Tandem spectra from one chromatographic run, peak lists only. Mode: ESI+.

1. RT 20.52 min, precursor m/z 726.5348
pic 267.295 / 240, pic 361.290 / 2256, pic 362.302 / 3298, pic 363.320 / 2483, pic 364.284 / 8320, pic 365.290 / 10000, pic 366.273 / 4758, pic 585.439 / 250, pic 707.609 / 1594, pic 708.558 / 2859

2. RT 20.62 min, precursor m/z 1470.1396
pic 734.637 / 10000, pic 735.608 / 9731, pic 736.562 / 1881, pic 748.585 / 1418, pic 749.609 / 1487, pic 750.715 / 251, pic 917.600 / 589, pic 918.676 / 722, pic 1410.183 / 354

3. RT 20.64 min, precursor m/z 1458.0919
pic 716.701 / 687, pic 721.773 / 747, pic 723.006 / 1214, pic 725.523 / 721, pic 734.536 / 10000, pic 736.740 / 917, pic 756.663 / 459, pic 757.687 / 1150, pic 952.766 / 988, pic 1011.094 / 586

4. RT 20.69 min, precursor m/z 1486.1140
pic 716.709 / 1506, pic 726.663 / 1863, pic 734.553 / 3740, pic 735.679 / 10000, pic 736.692 / 8062, pic 750.721 / 2556, pic 774.737 / 2146, pic 782.672 / 8931, pic 1119.438 / 1254, pic 1133.828 / 1940

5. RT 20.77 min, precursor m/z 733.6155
pic 184.015 / 10000, pic 185.096 / 2371, pic 186.058 / 1207, pic 715.615 / 1223

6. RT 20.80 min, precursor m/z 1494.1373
pic 733.782 / 2318, pic 734.608 / 8662, pic 735.573 / 2600, pic 760.571 / 10000, pic 761.597 / 4275, pic 762.614 / 1458, pic 774.590 / 1516, pic 943.673 / 1293, pic 944.686 / 1626, pic 945.697 / 2241

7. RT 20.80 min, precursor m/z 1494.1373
pic 731.688 / 2307, pic 732.634 / 4688, pic 733.687 / 3872, pic 734.591 / 6704, pic 760.539 / 10000, pic 761.615 / 6191, pic 762.618 / 3821, pic 943.609 / 3882, pic 944.702 / 6196, pic 945.642 / 5825

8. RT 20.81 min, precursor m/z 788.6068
pic 184.122 / 10000, pic 185.041 / 3611, pic 186.110 / 1040, pic 577.619 / 429

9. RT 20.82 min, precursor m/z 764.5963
pic 184.074 / 10000, pic 185.078 / 4636, pic 186.079 / 4678, pic 187.082 / 1089, pic 188.084 / 204

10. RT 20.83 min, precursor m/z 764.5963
pic 184.025 / 10000, pic 185.052 / 5952, pic 186.016 / 4980, pic 187.077 / 989, pic 636.977 / 269

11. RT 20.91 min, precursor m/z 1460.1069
pic 478.296 / 986, pic 592.456 / 940, pic 628.502 / 1077, pic 730.422 / 709, pic 760.619 / 10000, pic 783.947 / 914, pic 837.978 / 980, pic 857.629 / 1003, pic 894.862 / 635, pic 910.658 / 844

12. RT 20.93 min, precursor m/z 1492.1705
pic 706.555 / 10000, pic 730.668 / 1494, pic 731.663 / 2493, pic 732.642 / 2676, pic 760.615 / 4905, pic 761.655 / 1875, pic 786.609 / 7778, pic 800.642 / 1471, pic 943.756 / 1504, pic 969.578 / 1003

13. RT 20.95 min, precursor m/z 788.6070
pic 184.033 / 10000, pic 185.021 / 3000, pic 186.029 / 1024

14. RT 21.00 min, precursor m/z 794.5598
pic 184.017 / 1685, pic 651.642 / 703, pic 652.763 / 1299, pic 653.594 / 10000

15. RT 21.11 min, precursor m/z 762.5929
pic 184.048 / 10000, pic 185.071 / 2700, pic 186.054 / 1105, pic 378.269 / 716, pic 385.251 / 413, pic 744.524 / 328

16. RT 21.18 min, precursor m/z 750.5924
pic 184.017 / 10000, pic 185.020 / 2065, pic 186.098 / 370, pic 359.232 / 1375, pic 392.277 / 5298, pic 732.557 / 848

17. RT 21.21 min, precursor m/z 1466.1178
pic 578.615 / 533, pic 579.602 / 628, pic 603.851 / 564, pic 718.719 / 3525, pic 721.586 / 529, pic 732.604 / 1050, pic 748.029 / 2068, pic 748.646 / 10000, pic 762.676 / 881, pic 901.531 / 567

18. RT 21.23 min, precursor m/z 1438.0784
pic 354.344 / 556, pic 417.770 / 603, pic 439.381 / 624, pic 460.565 / 612, pic 577.522 / 5078, pic 578.523 / 10000, pic 579.526 / 3938, pic 1047.180 / 826, pic 1188.676 / 576, pic 1361.043 / 691

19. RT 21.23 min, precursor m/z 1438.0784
pic 576.968 / 430, pic 577.587 / 5444, pic 578.558 / 10000, pic 579.600 / 5005, pic 716.818 / 261, pic 718.434 / 5947, pic 719.521 / 6196, pic 720.577 / 2324

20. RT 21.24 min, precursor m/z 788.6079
pic 184.062 / 10000, pic 185.061 / 2571, pic 186.075 / 1024

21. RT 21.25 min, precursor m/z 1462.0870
pic 95.086 / 353, pic 239.239 / 333, pic 265.255 / 1250, pic 308.296 / 666, pic 339.290 / 677, pic 577.522 / 8521, pic 578.504 / 337, pic 603.538 / 10000, pic 943.027 / 253, pic 1040.464 / 285

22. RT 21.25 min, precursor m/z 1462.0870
pic 577.513 / 7070, pic 603.507 / 10000, pic 717.163 / 349, pic 718.390 / 4631, pic 742.848 / 241, pic 743.809 / 1814, pic 744.538 / 5068

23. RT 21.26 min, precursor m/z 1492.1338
pic 603.725 / 710, pic 605.548 / 1005, pic 606.738 / 907, pic 718.594 / 2737, pic 732.662 / 2715, pic 744.722 / 1707, pic 748.626 / 2600, pic 760.650 / 1077, pic 773.906 / 1416, pic 774.626 / 10000

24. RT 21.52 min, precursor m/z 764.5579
pic 184.082 / 556, pic 280.282 / 310, pic 361.288 / 253, pic 378.275 / 10000, pic 387.310 / 5273, pic 404.284 / 1072, pic 623.559 / 219, pic 746.558 / 1713

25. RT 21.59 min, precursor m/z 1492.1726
pic 718.516 / 8516, pic 732.641 / 786, pic 744.531 / 865, pic 747.821 / 326, pic 748.634 / 685, pic 774.547 / 10000, pic 788.666 / 1237, pic 901.712 / 335, pic 957.621 / 795, pic 1433.290 / 356

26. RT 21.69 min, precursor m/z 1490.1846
pic 744.617 / 10000, pic 745.617 / 9985, pic 746.604 / 1967, pic 758.706 / 1270, pic 759.658 / 1400, pic 760.617 / 266, pic 927.686 / 822, pic 928.649 / 854, pic 1429.500 / 251, pic 1430.247 / 302

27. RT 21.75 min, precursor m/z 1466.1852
pic 720.611 / 10000, pic 721.615 / 4641, pic 722.595 / 931, pic 734.632 / 1395, pic 744.594 / 3152, pic 745.656 / 3596, pic 746.640 / 5674, pic 759.686 / 690, pic 760.626 / 783, pic 929.653 / 655

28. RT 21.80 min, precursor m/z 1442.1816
pic 720.617 / 10000, pic 721.653 / 9932, pic 722.642 / 1779, pic 734.617 / 1400, pic 735.659 / 1661, pic 736.692 / 238, pic 903.600 / 902, pic 904.684 / 1047, pic 1382.129 / 338, pic 1383.156 / 342

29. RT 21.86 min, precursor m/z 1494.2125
pic 746.605 / 10000, pic 747.634 / 9951, pic 748.623 / 1583, pic 760.609 / 1536, pic 761.659 / 1790, pic 762.737 / 302, pic 929.569 / 997, pic 930.683 / 997, pic 1433.539 / 237, pic 1434.243 / 429

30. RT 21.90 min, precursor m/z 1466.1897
pic 720.553 / 9229, pic 733.962 / 281, pic 734.768 / 1212, pic 746.564 / 10000, pic 747.465 / 445, pic 760.603 / 1226, pic 903.555 / 620, pic 929.498 / 620, pic 1407.169 / 430

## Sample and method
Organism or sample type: Homo sapiens
Acquired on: LTQ Orbitrap Velos
Sample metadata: treatment: mock infection; strain: HEK293T-ACE2; time: 24 h; material: cells
Data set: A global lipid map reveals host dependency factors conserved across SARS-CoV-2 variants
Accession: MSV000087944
